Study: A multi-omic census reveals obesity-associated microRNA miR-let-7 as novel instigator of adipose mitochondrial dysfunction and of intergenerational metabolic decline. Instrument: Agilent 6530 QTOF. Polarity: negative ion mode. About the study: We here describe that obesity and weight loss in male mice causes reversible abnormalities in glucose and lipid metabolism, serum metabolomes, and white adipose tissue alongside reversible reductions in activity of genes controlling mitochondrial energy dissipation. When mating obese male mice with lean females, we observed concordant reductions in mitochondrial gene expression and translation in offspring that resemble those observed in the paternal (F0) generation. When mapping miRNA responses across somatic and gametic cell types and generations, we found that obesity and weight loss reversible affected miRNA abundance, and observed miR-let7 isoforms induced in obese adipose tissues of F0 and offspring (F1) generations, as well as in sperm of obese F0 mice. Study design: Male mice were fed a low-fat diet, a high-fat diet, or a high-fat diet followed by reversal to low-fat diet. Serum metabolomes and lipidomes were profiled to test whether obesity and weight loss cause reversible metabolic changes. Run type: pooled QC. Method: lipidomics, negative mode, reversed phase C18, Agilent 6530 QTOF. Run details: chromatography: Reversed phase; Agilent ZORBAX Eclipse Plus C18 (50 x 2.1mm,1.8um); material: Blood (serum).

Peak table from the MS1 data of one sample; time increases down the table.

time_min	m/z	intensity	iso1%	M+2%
6.08	696.545	1.2e3	43	-
6.08	826.635	1.5e3	-	-
6.08	393.373	1.5e3	-	-
6.08	924.585	1.4e3	-	-
6.08	856.615	1.4e3	-	-
6.08	1198.631	1.1e3	70	-
6.09	1028.611	2.1e3	55	23
6.09	1110.616	1.4e3	54	-
6.09	1192.617	1.2e3	68	-
6.09	564.447	1.1e3	-	-
6.10	1116.629	2.2e3	61	-
6.10	269.244	1.8e3	-	-
6.10	562.455	1.6e3	-	-
6.10	219.005	1.2e3	-	-
6.10	381.369	1.1e3	-	-
6.11	798.639	1.6e3	51	-
6.11	294.179	1.5e3	-	-
6.11	762.541	1.3e3	52	-
6.11	155.028	1.1e3	-	-
6.12	171.133	1.4e3	-	-
6.12	840.649	1.2e3	-	-
6.12	254.220	1.2e3	-	-
6.12	202.032	1.1e3	-	-
6.13	225.007	1.9e3	-	-
6.13	288.017	1.8e3	-	-
6.13	422.133	1.5e3	-	-
6.13	610.541	1.5e3	-	-
6.13	253.142	1.1e3	-	-
6.13	284.267	1.7e3	-	-
6.13	313.080	1.5e3	-	-
6.13	499.176	1.1e3	-	-
6.14	565.446	2.5e3	33	-
6.14	292.028	1.4e3	-	-
6.14	186.039	1.2e3	-	-
6.14	596.538	1.2e3	-	-
6.15	113.071	2.4e3	-	-
6.15	702.542	2.4e3	-	-
6.15	283.034	1.9e3	-	-
6.15	475.210	1.6e3	-	-
6.16	171.096	2.1e3	-	-
6.16	926.633	2.1e3	-	-
6.16	940.626	1.6e3	65	-
6.16	160.061	1.2e3	-	-
6.17	925.660	1.9e3	-	-
6.18	793.558	2.0e3	-	-
6.18	341.112	2.0e3	-	-
6.18	703.546	1.1e3	-	-
6.18	155.000	2.2e3	-	-
6.19	876.619	2.0e3	51	-
6.19	906.626	1.9e3	-	-
6.19	297.243	1.3e3	-	-
6.19	365.032	1.3e3	-	-
6.20	197.049	2.9e3	-	-
6.20	1086.616	1.9e3	66	29
6.20	595.540	1.8e3	-	-
6.20	824.573	1.5e3	-	-
6.20	773.586	1.4e3	-	-
6.21	121.031	2.1e3	-	-
6.21	832.605	1.9e3	46	-
6.21	900.600	1.8e3	-	-
6.21	1093.636	1.7e3	-	-
6.21	1012.631	1.7e3	36	-
6.21	897.634	1.6e3	-	-
6.21	369.295	1.1e3	-	-
6.21	365.264	1.1e3	-	-
6.22	822.581	2.1e3	-	-
6.22	852.613	1.5e3	-	-
6.22	447.031	1.1e3	-	-
6.22	904.585	1.1e3	-	-
6.23	772.585	2.8e3	-	-
6.23	155.004	2.3e3	-	-
6.23	352.213	1.9e3	-	-
6.23	830.627	2.0e3	-	-
6.23	884.624	1.3e3	-	-
6.23	907.635	1.1e3	-	-
6.24	1004.611	2.6e3	55	-
6.24	952.648	2.5e3	-	-
6.24	203.033	1.4e3	-	-
6.24	850.598	1.3e3	-	-
6.25	375.179	2.7e3	-	-
6.25	1168.616	1.6e3	-	-
6.25	1647.989	1.5e3	-	-
6.25	667.512	1.1e3	-	-
6.25	180.973	1.1e3	-	-
6.26	951.673	3.2e3	-	-
6.26	1092.632	2.6e3	-	-
6.26	195.085	1.5e3	-	-
6.26	294.179	1.4e3	-	-
6.27	769.561	2.4e3	-	-
6.27	878.628	2.1e3	-	-
6.27	335.035	1.5e3	-	-
6.27	1174.633	1.3e3	-	-
6.27	447.037	1.1e3	-	-
6.27	431.180	1.1e3	-	-
6.28	269.089	2.5e3	-	-
6.28	253.032	1.7e3	-	-
6.28	463.375	1.4e3	-	-
6.28	466.310	1.4e3	-	-
6.28	1033.677	1.3e3	-	-
6.28	953.643	1.6e3	-	-
6.28	880.638	1.3e3	52	-
6.29	223.140	1.9e3	-	-
6.29	172.032	1.3e3	-	-
6.30	283.036	1.8e3	-	-
6.30	879.631	1.4e3	-	-
6.30	359.000	1.3e3	-	-
6.30	796.625	1.2e3	-	-
6.30	382.012	1.1e3	-	-
6.30	464.013	1.1e3	-	-
6.31	579.395	2.4e3	-	-
6.31	800.623	1.5e3	58	-
6.31	447.032	1.3e3	-	-
6.32	836.622	1.4e3	50	-
6.32	203.028	1.5e3	-	-
6.32	195.083	1.5e3	-	-
6.32	202.034	1.2e3	-	-
6.32	538.999	1.2e3	-	-
6.34	291.198	2.8e3	-	-
6.34	291.157	2.4e3	-	-
6.34	786.646	1.6e3	-	-
6.35	792.584	2.1e3	-	-
6.35	225.007	2.1e3	-	-
6.35	155.003	1.9e3	-	-
6.36	305.215	2.7e3	-	-
6.36	382.377	2.3e3	-	-
6.36	247.168	1.2e3	-	-
6.37	978.640	1.2e3	-	-
6.37	171.095	1.4e3	-	-
6.37	321.006	1.2e3	-	-
6.38	938.556	3.0e3	68	-
6.38	1085.720	2.4e3	79	36
6.38	939.670	1.6e3	-	-
6.38	793.576	1.2e3	-	-
6.39	1020.555	2.4e3	59	-
6.39	808.547	2.0e3	61	-
6.39	397.226	1.2e3	-	-
6.39	1102.556	1.1e3	61	-
6.40	481.425	2.0e3	43	-
6.40	862.635	1.7e3	62	-
6.40	916.594	1.1e3	-	-
6.41	826.636	1.9e3	-	-
6.41	886.545	1.3e3	-	-
6.41	320.998	1.3e3	-	-
6.41	901.672	1.1e3	81	-
6.41	363.249	1.1e3	-	-
6.42	996.554	2.4e3	57	-
6.42	819.615	1.9e3	-	-
6.42	217.121	1.9e3	-	-
6.42	915.574	1.7e3	-	-
6.42	892.591	1.5e3	-	-
6.42	884.639	1.3e3	72	-
6.42	910.536	1.1e3	-	-
6.42	203.030	1.1e3	-	-
6.42	212.100	1.1e3	-	-
6.43	810.560	2.7e3	52	-
6.43	914.554	2.6e3	-	-
6.43	253.031	1.7e3	-	-
6.44	223.180	1.1e3	-	-
6.44	363.252	1.1e3	-	-
6.45	531.442	1.1e3	-	-
6.45	812.659	1.1e3	-	-
6.46	545.456	2.6e3	50	-
6.46	1022.571	2.4e3	-	-
6.46	319.230	1.6e3	-	-
6.46	311.169	1.2e3	-	-
6.47	940.581	2.8e3	59	-
6.47	955.646	2.2e3	-	-
6.47	283.032	1.9e3	-	-
6.47	353.207	1.7e3	-	-
6.47	288.017	1.5e3	-	-
6.47	269.241	1.4e3	-	-
6.47	621.000	1.2e3	-	-
6.47	852.634	1.3e3	66	-
6.47	1104.572	1.3e3	-	-
6.48	600.511	1.7e3	44	45
6.48	101.934	1.2e3	-	-
6.49	421.157	2.3e3	-	-
6.49	916.574	2.3e3	62	-
6.49	269.245	1.7e3	-	-
6.49	1023.574	1.6e3	-	-
6.50	667.595	2.1e3	-	-
6.50	800.565	2.0e3	50	-
6.50	1036.643	1.8e3	62	-
6.50	374.994	1.8e3	-	-
6.50	1118.667	1.5e3	50	-
6.50	678.528	1.2e3	-	-
6.51	622.476	2.5e3	27	-
6.51	297.082	1.3e3	-	-
6.52	858.664	2.8e3	-	-
6.52	998.570	1.9e3	-	-
6.52	174.002	1.7e3	-	-
6.52	305.215	3.1e3	-	-
6.52	160.060	1.2e3	-	-
6.53	113.072	2.6e3	-	-
6.53	956.661	2.0e3	-	-
6.53	875.645	1.2e3	-	-
6.54	924.672	2.7e3	58	-
6.54	878.650	2.1e3	60	60
6.54	217.121	1.9e3	-	-
6.54	746.551	1.2e3	57	-
